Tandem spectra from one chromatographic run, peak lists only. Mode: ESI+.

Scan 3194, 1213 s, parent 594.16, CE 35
m/z (Th) | intensity %
--- | ---
182.05 | 100
188.88 | 5
376.69 | 29
394.90 | 17
402.01 | 4
412.87 | 17

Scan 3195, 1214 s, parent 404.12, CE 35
m/z (Th) | intensity %
--- | ---
135.87 | 5
165.01 | 14
182.01 | 100
385.51 | 4
386.31 | 4

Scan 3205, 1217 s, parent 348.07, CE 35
m/z (Th) | intensity %
--- | ---
118.93 | 5
135.87 | 100

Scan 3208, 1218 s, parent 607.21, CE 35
m/z (Th) | intensity %
--- | ---
245.37 | 15
255.19 | 14
284.86 | 36
297.09 | 29
314.22 | 27
322.94 | 16
325.02 | 9
346.48 | 27
357.31 | 12
359.54 | 12
386.17 | 35
391.37 | 9
415.24 | 8
421.21 | 14
427.08 | 61
440.21 | 19
444.12 | 27
457.07 | 30
460.13 | 9
461.11 | 58
472.56 | 15
474.98 | 100
476.21 | 7
487.34 | 11
500.33 | 19
502.35 | 20
506.09 | 13
535.43 | 25
543.06 | 16
545.11 | 11
553.13 | 13
559.17 | 9
565.66 | 23
589.26 | 74
598.06 | 54
599.23 | 33

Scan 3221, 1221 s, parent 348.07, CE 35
m/z (Th) | intensity %
--- | ---
118.84 | 6
135.92 | 100

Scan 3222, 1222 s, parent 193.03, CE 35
m/z (Th) | intensity %
--- | ---
146.88 | 8
174.79 | 100

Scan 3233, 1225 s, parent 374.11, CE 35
m/z (Th) | intensity %
--- | ---
135.99 | 5
164.92 | 12
181.97 | 100

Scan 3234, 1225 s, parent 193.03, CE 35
m/z (Th) | intensity %
--- | ---
146.86 | 7
174.76 | 100

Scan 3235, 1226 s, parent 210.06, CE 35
m/z (Th) | intensity %
--- | ---
174.88 | 6
192.84 | 100

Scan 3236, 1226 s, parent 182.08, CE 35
m/z (Th) | intensity %
--- | ---
136.02 | 25
164.88 | 100

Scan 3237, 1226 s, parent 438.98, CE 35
m/z (Th) | intensity %
--- | ---
304.95 | 5
332.95 | 8
377.01 | 5
394.02 | 10
394.98 | 12
403.01 | 11
420.94 | 100

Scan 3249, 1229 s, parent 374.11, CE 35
m/z (Th) | intensity %
--- | ---
135.99 | 5
164.99 | 12
181.96 | 100

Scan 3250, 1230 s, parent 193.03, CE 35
m/z (Th) | intensity %
--- | ---
146.94 | 8
174.84 | 100

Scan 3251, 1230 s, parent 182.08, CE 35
m/z (Th) | intensity %
--- | ---
135.91 | 26
164.90 | 100

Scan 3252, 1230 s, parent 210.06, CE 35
m/z (Th) | intensity %
--- | ---
174.80 | 6
192.83 | 100

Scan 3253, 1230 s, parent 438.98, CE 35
m/z (Th) | intensity %
--- | ---
333.06 | 9
377.02 | 5
393.95 | 10
395.01 | 11
402.95 | 10
420.93 | 100

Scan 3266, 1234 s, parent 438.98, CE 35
m/z (Th) | intensity %
--- | ---
332.97 | 7
376.98 | 5
393.97 | 21
394.98 | 10
403.06 | 9
420.86 | 100

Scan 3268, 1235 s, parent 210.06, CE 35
m/z (Th) | intensity %
--- | ---
174.85 | 6
192.81 | 100

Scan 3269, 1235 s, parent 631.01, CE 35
m/z (Th) | intensity %
--- | ---
421.02 | 8
438.90 | 100
586.49 | 5

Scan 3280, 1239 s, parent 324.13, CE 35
m/z (Th) | intensity %
--- | ---
132.00 | 21
268.12 | 100

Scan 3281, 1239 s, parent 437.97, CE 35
m/z (Th) | intensity %
--- | ---
393.95 | 100

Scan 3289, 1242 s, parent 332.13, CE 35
m/z (Th) | intensity %
--- | ---
151.90 | 7
169.97 | 8
314.12 | 100

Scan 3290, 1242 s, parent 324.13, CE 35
m/z (Th) | intensity %
--- | ---
131.91 | 18
268.07 | 100

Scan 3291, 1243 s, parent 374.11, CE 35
m/z (Th) | intensity %
--- | ---
135.89 | 5
137.05 | 8
147.92 | 5
165.09 | 9
165.96 | 20
175.35 | 5
181.93 | 82
183.08 | 100
262.09 | 7
279.72 | 6
285.13 | 8
329.08 | 7
357.15 | 20
365.50 | 4

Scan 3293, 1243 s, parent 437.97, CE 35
m/z (Th) | intensity %
--- | ---
393.94 | 100
420.02 | 5

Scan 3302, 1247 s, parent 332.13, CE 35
m/z (Th) | intensity %
--- | ---
151.92 | 7
170.00 | 9
314.10 | 100

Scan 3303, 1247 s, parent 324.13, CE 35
m/z (Th) | intensity %
--- | ---
132.01 | 17
268.11 | 100

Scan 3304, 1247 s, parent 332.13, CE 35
m/z (Th) | intensity %
--- | ---
153.02 | 4
171.02 | 4
315.10 | 100

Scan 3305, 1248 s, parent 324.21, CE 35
m/z (Th) | intensity %
--- | ---
132.02 | 20
268.07 | 100

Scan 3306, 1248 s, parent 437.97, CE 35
m/z (Th) | intensity %
--- | ---
393.97 | 100

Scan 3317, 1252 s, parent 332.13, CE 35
m/z (Th) | intensity %
--- | ---
151.90 | 6
169.98 | 10
314.13 | 100

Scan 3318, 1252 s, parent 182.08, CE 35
m/z (Th) | intensity %
--- | ---
135.90 | 24
164.90 | 100

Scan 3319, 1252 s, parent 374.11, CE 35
m/z (Th) | intensity %
--- | ---
164.92 | 10
181.98 | 100

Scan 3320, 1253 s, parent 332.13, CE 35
m/z (Th) | intensity %
--- | ---
169.98 | 5
171.05 | 5
314.19 | 5
315.14 | 100

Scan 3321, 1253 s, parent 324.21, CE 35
m/z (Th) | intensity %
--- | ---
132.01 | 23
268.12 | 100

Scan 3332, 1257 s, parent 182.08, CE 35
m/z (Th) | intensity %
--- | ---
135.93 | 25
164.92 | 100

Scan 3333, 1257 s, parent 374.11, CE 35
m/z (Th) | intensity %
--- | ---
135.98 | 5
165.04 | 17
181.94 | 100
355.95 | 4

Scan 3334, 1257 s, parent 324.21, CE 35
m/z (Th) | intensity %
--- | ---
131.94 | 21
268.10 | 100

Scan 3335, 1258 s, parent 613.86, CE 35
m/z (Th) | intensity %
--- | ---
182.06 | 6
290.10 | 8
305.54 | 10
349.16 | 5
355.01 | 100
356.21 | 9
377.18 | 6
409.17 | 6
409.94 | 6
415.35 | 11
421.00 | 11
422.20 | 7
431.16 | 10
432.12 | 15
455.19 | 11
466.15 | 5
481.76 | 8
484.22 | 75
485.13 | 20
509.25 | 11
529.41 | 14
551.23 | 9
565.14 | 10
567.98 | 14
569.30 | 65
570.33 | 12
584.04 | 11
595.25 | 19
596.23 | 15

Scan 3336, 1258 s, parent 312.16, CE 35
m/z (Th) | intensity %
--- | ---
131.96 | 100
270.84 | 6
283.95 | 4
294.15 | 34
302.94 | 4

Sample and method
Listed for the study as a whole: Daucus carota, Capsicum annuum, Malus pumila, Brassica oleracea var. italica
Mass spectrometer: LTQ-FT (Thermo Fisher Scientific)
This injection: organism: Capsicum annuum; tissue: fruit; isolate: KDRI2022_SE62_KP008
Project: LC-MS analysis of 15 vegetables and fruits
Repository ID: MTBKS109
